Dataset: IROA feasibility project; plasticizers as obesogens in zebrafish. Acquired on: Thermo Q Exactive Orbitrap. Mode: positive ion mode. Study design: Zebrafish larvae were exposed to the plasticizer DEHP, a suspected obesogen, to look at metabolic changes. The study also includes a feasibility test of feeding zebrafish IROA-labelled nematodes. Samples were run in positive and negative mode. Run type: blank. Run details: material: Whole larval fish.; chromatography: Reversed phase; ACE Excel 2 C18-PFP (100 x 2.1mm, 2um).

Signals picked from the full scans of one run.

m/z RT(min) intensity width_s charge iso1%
156.070 11.44 7.5e4 3 - -
304.094 11.44 5.8e4 2 - -
192.065 11.44 2.0e5 2 - -
232.058 11.44 1.9e5 2 - -
148.076 11.44 1.5e5 2 - -
144.048 11.44 1.5e5 3 - -
369.111 11.44 5.6e4 2 - -
413.101 11.44 5.5e4 2 - -
156.030 11.44 5.2e4 3 - -
150.026 11.44 3.7e4 2 - -
152.552 11.44 2.6e5 3 2 15
144.563 11.44 2.2e5 3 - -
89.507 11.44 1.3e5 1 - -
165.864 11.44 9.0e4 1 - -
122.088 11.44 7.9e4 3 - -
132.540 11.44 5.2e4 2 - -
113.036 11.45 1.1e5 4 - -
186.054 11.45 1.0e5 3 - -
636.223 11.45 6.7e4 1 1 21
166.312 11.45 6.5e4 1 - -
409.151 11.45 5.5e4 1 - -
873.354 11.45 5.1e4 1 - -
153.127 11.45 4.7e4 1 - -
99.014 11.45 5.0e4 1 - -
226.559 11.45 2.9e5 2 - -
614.245 11.45 2.0e5 2 1 41
204.566 11.45 9.7e4 2 - -
592.262 11.45 5.1e4 1 - -
381.120 11.45 5.1e4 1 - -
428.655 11.45 4.6e4 1 - -
248.555 11.46 2.6e5 2 - -
317.195 11.46 1.1e5 2 - -
171.137 11.46 1.0e5 3 - -
456.689 11.46 6.6e4 1 - -
153.026 11.46 4.8e4 2 - -
299.185 11.46 4.1e4 2 - -
912.363 11.46 4.0e4 1 - -
276.586 11.46 3.7e4 1 - -
408.122 11.46 3.6e4 1 - -
111.541 11.46 3.2e5 6 - -
